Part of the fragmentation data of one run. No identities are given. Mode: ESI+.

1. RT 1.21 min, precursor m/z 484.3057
strong (>30%): 88.1129 431.3492 467.3728 484.3072
medium (5-30%): 203.1788 389.3263 395.3319 403.3610 413.3390 421.3708 449.3540
weak (<5%): 88.0755 119.0878 173.1336 279.2220 281.2437 289.2131 291.2260 293.2332 337.2419 397.2227 431.3182

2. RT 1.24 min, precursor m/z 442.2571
strong (>30%): 397.1966 442.2516
medium (5-30%): 59.0606 60.0613 85.0279 88.1144 100.1098 102.1257 119.0883 133.0608 145.0469 263.1275 327.2853 389.3103 397.2220 406.3437 407.2404 407.2643 425.3237 425.3557
weak (<5%): 59.0662 101.0226

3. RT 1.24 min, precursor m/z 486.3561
strong (>30%): 88.1125 433.3674 486.3547
medium (5-30%): 133.0647 391.3585 399.2456 405.3606 405.3826 415.3523 415.3724 451.3736 469.2598 469.3698 469.3895
weak (<5%): 119.0840 173.1270 189.1653 279.2365 291.2379 319.2561 450.3727 451.3977

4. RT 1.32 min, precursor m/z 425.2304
strong (>30%): 133.0638 177.1252 233.1153 291.1558 407.2582
medium (5-30%): 59.0638 83.0874 85.0279 88.1098 105.0684 125.0969 135.0778 141.0849 338.2152 389.2971 390.3017
weak (<5%): 81.0762 240.1396 240.1549 249.1128

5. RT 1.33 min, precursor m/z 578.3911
strong (>30%): 520.3396
medium (5-30%): 184.0731 502.3263 578.3929

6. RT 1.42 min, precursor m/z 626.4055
strong (>30%): 626.4028
medium (5-30%): 113.0965 527.2928 591.4630
weak (<5%): 88.1146 95.0930 100.1132 505.1910 514.2936 514.3202 541.3536 545.4469 555.4357 563.3670 565.1552 565.1842 566.2198 568.3441 573.4615 591.4394 609.4489 609.4799

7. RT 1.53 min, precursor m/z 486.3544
strong (>30%): 415.3582 433.3661 469.3876
medium (5-30%): 88.1130 291.2350 349.3464 367.3616 397.3466 451.3806 486.3480
weak (<5%): 331.3376 391.3627 405.3730 409.3660

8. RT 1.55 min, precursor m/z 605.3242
strong (>30%): 547.3575 605.3235
medium (5-30%): 184.0708 520.3259 529.3431 546.3498
weak (<5%): 59.0638 588.4264

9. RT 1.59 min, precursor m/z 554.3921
strong (>30%): 496.3392
medium (5-30%): 184.0734 478.3291 554.3931
weak (<5%): 104.1075

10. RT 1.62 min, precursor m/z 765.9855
strong (>30%): 518.3215
medium (5-30%): 459.2488 519.3263 765.9860

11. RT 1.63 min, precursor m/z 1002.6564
strong (>30%): 1002.6540
medium (5-30%): 518.3204 991.6794
weak (<5%): 104.1071 184.0768 459.2533 496.3049 496.3411 497.3493 502.3540 510.3680 519.3318 534.3008 616.1898 674.2139 992.6495 992.6866 999.4045

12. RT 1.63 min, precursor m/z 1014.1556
strong (>30%): 518.3223 519.3231 1014.1570
medium (5-30%): 459.2500 460.2512
weak (<5%): 104.1078

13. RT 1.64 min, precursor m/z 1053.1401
strong (>30%): 518.3250 1053.1305
medium (5-30%): 104.1077 496.3407 519.3205 1021.6379
weak (<5%): 518.3585 520.3196 534.2887 991.4715 1013.6528

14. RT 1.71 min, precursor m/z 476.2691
strong (>30%): 433.2309
medium (5-30%): 310.1412 313.2723 364.1753 375.2050 393.2230 415.2196 420.2442 459.2749
weak (<5%): 88.1131 133.0838 295.2056 296.1472 307.1122 313.2599 351.2239 372.0988 416.1226 441.3168 458.2552

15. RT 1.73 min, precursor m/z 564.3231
strong (>30%): 88.1133 564.3194
medium (5-30%): 413.1991 547.2632
weak (<5%): 119.0845 133.0635 229.0081 279.1197 339.2493 340.2486 435.1613 477.2095 477.2261 529.4403 547.3275

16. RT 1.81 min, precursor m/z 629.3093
strong (>30%): 485.2679 544.3361 629.3139
weak (<5%): 88.1133 464.2280 569.1702 576.4904 612.4770

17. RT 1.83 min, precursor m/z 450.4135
strong (>30%): 88.1131 450.4160
medium (5-30%): 59.0663 414.3437 432.3549 433.1517 433.1961
weak (<5%): 57.0735 367.2183 390.3460 415.3262

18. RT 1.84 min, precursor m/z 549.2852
strong (>30%): 549.2838
medium (5-30%): 437.1923
weak (<5%): 59.0615 133.0647 184.0727 279.1201 408.3139 445.1692 445.3315 469.3954 489.2650 490.2145 513.2825

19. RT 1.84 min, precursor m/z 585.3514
strong (>30%): 585.3513
medium (5-30%): 59.0618 113.0947 171.1413 361.2329 473.2608 504.4411 525.2579 525.3032 532.4354 541.1702 550.4583 567.3816 568.4567
weak (<5%): 59.0692 171.1540 251.2070 407.3106 481.1399

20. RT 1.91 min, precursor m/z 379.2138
strong (>30%): 319.1952
medium (5-30%): 214.9539 250.0875 379.2178
weak (<5%): 232.0767 258.9861

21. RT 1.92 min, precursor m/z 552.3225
strong (>30%): 552.3194
medium (5-30%): 88.1138 184.0740 451.1696 492.1552 496.3276 499.3709 509.2707 535.2926 535.3840
weak (<5%): 59.0612 100.1154 117.0054 237.1669 435.1378 435.1745 439.1954 465.2298 481.3642 492.3080 535.2734 535.4109

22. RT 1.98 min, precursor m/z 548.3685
strong (>30%): 119.0863 531.2722 548.3665
medium (5-30%): 133.0656 184.0732 263.1259 397.2001 411.1784 489.2372
weak (<5%): 104.1072 530.3619

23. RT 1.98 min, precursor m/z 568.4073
strong (>30%): 510.3545
medium (5-30%): 184.0730 492.3432 568.4053

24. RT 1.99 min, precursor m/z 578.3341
strong (>30%): 578.3345
medium (5-30%): 88.1140 119.0881 515.3050 529.3215 533.2761
weak (<5%): 120.0847 165.1325 205.1000 237.1662 435.1645 435.1901 449.1346 457.1937 496.7500 518.2310 520.3493 560.4534 560.4711 561.2617 561.3002 561.3704

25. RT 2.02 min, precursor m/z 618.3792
strong (>30%): 618.3789
medium (5-30%): 88.1131 533.3395
weak (<5%): 104.1092 116.1484 119.0858 339.2441 397.2086 446.3527 474.2506 474.2664 531.2750 532.3370 555.3492 558.2437 558.3531 559.1651 600.4611 600.4775

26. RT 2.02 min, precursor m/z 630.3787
strong (>30%): 630.3776
medium (5-30%): 119.0840 297.2359 307.1153 531.2714 532.3327
weak (<5%): 100.1129 177.0939 263.1217 279.2299 295.2326 397.1941 510.3001 527.2059 532.3508 545.3980 548.3157 570.1735 586.1780 613.3149 613.4725 613.5102

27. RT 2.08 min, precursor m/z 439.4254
strong (>30%): 239.1479 240.1512 422.3544
medium (5-30%): 89.0611 133.0857 134.0883 177.1123
weak (<5%): 88.1148 90.0648

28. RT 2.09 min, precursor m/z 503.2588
strong (>30%): 447.1901
medium (5-30%): 88.1166 119.0855 171.1140 257.0429 283.1065 313.1208 313.1288 420.9605 442.9132 467.3792
weak (<5%): 133.0665 257.0622 420.2614 485.3936

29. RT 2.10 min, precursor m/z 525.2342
strong (>30%): 184.0726 198.0884 199.0940 507.3774
medium (5-30%): 59.0630 139.0189 185.0715 185.0908 443.3389 463.1232 465.3029 465.3158 489.4100 507.3552 507.4251
weak (<5%): 86.1032 87.0527

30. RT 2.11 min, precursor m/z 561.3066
strong (>30%): 561.3116
medium (5-30%): 59.0598 265.1675 281.1811 474.2991 500.9995 501.1180 526.4495
weak (<5%): 73.0846 141.1404 199.0428 459.2375 475.1094

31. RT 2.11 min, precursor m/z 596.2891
strong (>30%): 88.1133 596.2866
medium (5-30%): 560.4704 578.4911
weak (<5%): 405.3656 406.3799 436.3539 477.1055 509.1912 511.2124 514.1973 524.4478 533.3138 536.1827 536.2742 540.1133 543.4839 552.1737 561.3821 561.4435 561.4886 579.1625

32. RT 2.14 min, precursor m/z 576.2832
strong (>30%): 88.1135 119.0859 531.2728
medium (5-30%): 133.0647 263.1280 397.1986 411.1767
weak (<5%): 307.1171

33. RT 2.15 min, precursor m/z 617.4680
strong (>30%): 617.4704
weak (<5%): 129.1031 339.2411 511.1967 531.2725 557.3452 599.4625 615.5059

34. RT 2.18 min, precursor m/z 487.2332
strong (>30%): 487.2348
medium (5-30%): 217.0975 235.1084 281.0694
weak (<5%): 69.0726 88.1130 135.1174 149.0379 151.0497 427.2109 434.3586 485.7075

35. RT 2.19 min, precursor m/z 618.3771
strong (>30%): 88.1141 618.3757
weak (<5%): 531.2749

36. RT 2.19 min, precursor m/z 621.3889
strong (>30%): 621.3871
medium (5-30%): 88.1136 89.1174
weak (<5%): 90.1206 133.1400 184.0795 235.1508 533.2778 555.2573 561.2665 561.3138 561.3685 561.4505 619.4127

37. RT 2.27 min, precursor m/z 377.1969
strong (>30%): 256.9654 377.1978
medium (5-30%): 295.1928 317.0260
weak (<5%): 88.1150 98.9793 149.0246 195.1198 196.9211 214.9501 294.1820 294.2184 319.1830 336.1951

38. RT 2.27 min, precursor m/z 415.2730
strong (>30%): 295.1926
medium (5-30%): 119.0867 355.2144 415.2726
weak (<5%): 355.2543

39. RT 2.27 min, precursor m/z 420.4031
strong (>30%): 88.1132 420.4088
medium (5-30%): 171.1352 297.0115 325.0357 403.3143
weak (<5%): 150.0268 313.0063 385.3080

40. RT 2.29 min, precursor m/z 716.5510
strong (>30%): 716.5509
medium (5-30%): 503.3038 699.5181
weak (<5%): 89.0633 133.0866 177.1169 353.2280 460.2076 503.3346 631.3412 656.4116

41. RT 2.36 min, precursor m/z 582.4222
strong (>30%): 524.3699
medium (5-30%): 184.0732 506.3603 582.4235

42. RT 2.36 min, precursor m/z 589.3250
strong (>30%): 589.3256
medium (5-30%): 59.0630
weak (<5%): 487.2748 531.2820 546.3493 547.3594

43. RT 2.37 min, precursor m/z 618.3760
strong (>30%): 618.3750
medium (5-30%): 88.1134
weak (<5%): 119.0850 339.2510 340.2573 531.2737 546.3427 559.1671

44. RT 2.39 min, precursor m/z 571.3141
strong (>30%): 59.0659 281.2408 301.1428 386.2151 526.3741 536.4366 536.4661
medium (5-30%): 207.1031

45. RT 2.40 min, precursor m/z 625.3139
strong (>30%): 524.3722 625.3128
medium (5-30%): 104.1085 563.3232
weak (<5%): 59.0627 184.0746 457.1520 459.2167 503.1385 507.2986 525.3733 526.3669 563.2889 565.2636 565.3760 608.4833

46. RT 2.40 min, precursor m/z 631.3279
strong (>30%): 487.2793 546.3535 631.3311
medium (5-30%): 101.1097 532.2734
weak (<5%): 104.1066 119.0845 307.1254 398.2058 569.3370

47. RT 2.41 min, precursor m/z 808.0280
strong (>30%): 546.3532
medium (5-30%): 104.1085 487.2795 547.3643
weak (<5%): 790.4700 808.0385

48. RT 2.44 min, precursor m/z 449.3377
strong (>30%): 59.0632
medium (5-30%): 185.1564 329.1991 345.2215 366.2142 389.2360 389.3357 391.1884 403.3582 413.3454 431.3492 434.2690
weak (<5%): 89.1114 145.0984 277.2079 319.2600 333.2796 348.1559 367.1564 387.2339 389.1966 431.3110

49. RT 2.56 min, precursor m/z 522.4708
strong (>30%): 522.4713
medium (5-30%): 88.1128
weak (<5%): 505.4136

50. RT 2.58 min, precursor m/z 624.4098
strong (>30%): 291.1979 571.4601 589.4858 607.4482
medium (5-30%): 59.0640 88.1168 184.0737 221.0843 259.0123 263.1274 431.3465 504.3054 564.1797 607.4796

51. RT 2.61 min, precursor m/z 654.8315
strong (>30%): 581.2407 582.2442 637.3018 638.3054
medium (5-30%): 525.1790 526.1808
weak (<5%): 337.0233 393.0855

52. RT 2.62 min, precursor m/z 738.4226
strong (>30%): 102.1282 738.4196
medium (5-30%): 637.3013
weak (<5%): 101.1087 581.2398 659.2858

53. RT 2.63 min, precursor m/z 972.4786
strong (>30%): 637.3015 654.3290
medium (5-30%): 581.2383 638.3051 972.4740
weak (<5%): 655.3312

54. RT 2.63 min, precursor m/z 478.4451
strong (>30%): 88.1143 478.4485
medium (5-30%): 461.2968

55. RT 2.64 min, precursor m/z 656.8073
strong (>30%): 581.2372 583.2469 637.3043 639.3113 640.3132 656.8079
medium (5-30%): 525.1779 527.1854 582.2454 584.2524 638.3112 654.3351
weak (<5%): 648.2993

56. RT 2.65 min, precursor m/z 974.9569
strong (>30%): 637.3052 659.2846 974.9556
medium (5-30%): 581.2451 638.3093 639.3088 654.3292 655.3207 660.2847
weak (<5%): 638.2952 640.3030 913.2838 966.4464

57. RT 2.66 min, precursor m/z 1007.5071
strong (>30%): 369.3008 370.3011 637.3082 724.4039 947.5145
medium (5-30%): 371.2437 371.3030 581.2487 638.3092 654.3208 654.3467 655.3409 659.2874 725.4117 737.2668 738.4184 945.3999 947.3299
weak (<5%): 353.3372 371.2355 477.3218 582.2279

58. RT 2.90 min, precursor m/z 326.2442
strong (>30%): 88.1130 309.2305 326.2470
medium (5-30%): 89.1199 121.0634 142.0882 208.1671 209.1732 225.1216 239.1411 265.9851 266.1499 268.3070 284.1510 284.1826 284.2129 291.1909 309.1705
weak (<5%): 84.0831 89.1141 224.0063 225.1591

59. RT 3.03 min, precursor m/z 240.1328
strong (>30%): 127.0868 240.1358
medium (5-30%): 84.0830 85.0416 198.0939
weak (<5%): 114.0919 139.0865 149.0212 153.0997 156.0741 157.0566 157.1350 157.9734 164.0788 180.9801 181.1000 195.1228 198.0849 198.1286 198.1539 223.1137 223.1717

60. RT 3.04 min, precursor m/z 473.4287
strong (>30%): 88.1138 413.2682 473.4318
medium (5-30%): 59.0604 390.1982 428.3101
weak (<5%): 59.0674 102.1306 306.1869 390.2806 420.3758 455.3938 456.4200

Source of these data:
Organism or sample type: Homo sapiens
Run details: material: plasma; method: reversed-phase LC-MS, positive mode, QTOF; clinical group: healthy control; treatment: rest
Data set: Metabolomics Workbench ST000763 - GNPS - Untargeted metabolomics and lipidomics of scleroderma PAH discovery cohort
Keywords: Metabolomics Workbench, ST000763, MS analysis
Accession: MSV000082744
